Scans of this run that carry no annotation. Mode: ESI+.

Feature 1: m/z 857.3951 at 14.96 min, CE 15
M/Z: 377.356 477.475 496.151 562.980 582.350 631.674 678.456 678.639 687.374 731.913 741.431 780.983 783.485 797.427 815.011 833.148 844.680 854.046
Abundance: 73 34 100 42 35 59 32 43 56 55 40 34 47 41 40 44 37 34

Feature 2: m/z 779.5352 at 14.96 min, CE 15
M/Z: 81.039 136.070 213.129 259.295 643.977 645.087 652.921 662.599 682.655 683.148 731.481 736.781 741.085 743.663 753.061 755.954 766.435 767.918
Abundance: 29 31 36 100 55 32 33 32 43 53 37 39 46 57 45 37 29 42

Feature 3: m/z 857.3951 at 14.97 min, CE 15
M/Z: 86.089 136.069 185.126 349.191 604.740 683.167 702.770 761.441 761.618 762.272 786.047 786.093 791.002 820.810 841.497 851.234 851.707 857.384
Abundance: 49 34 38 49 61 47 65 65 49 34 48 46 50 89 51 35 49 100

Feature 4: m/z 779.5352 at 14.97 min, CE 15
M/Z: 140.064 151.080 240.148 253.165 255.144 260.100 395.238 561.306 564.343 567.864 603.031 650.371 713.852 720.734 726.938 759.837 761.594 765.483
Abundance: 30 33 30 35 63 36 30 35 38 39 53 36 100 52 30 42 67 82

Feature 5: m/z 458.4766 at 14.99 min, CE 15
M/Z: 58.058 91.046 125.086 139.177 173.087 183.114 197.122 198.212 212.229 213.230 304.834 310.766 343.105 366.410 367.413 411.261 418.898 458.474
Abundance: 4 16 26 23 7 6 5 6 12 4 6 3 4 40 8 4 5 100

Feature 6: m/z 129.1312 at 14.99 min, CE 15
M/Z: 60.210 112.105 129.134
Abundance: 100 85 90

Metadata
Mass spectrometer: Waters SYNAPT G2-S
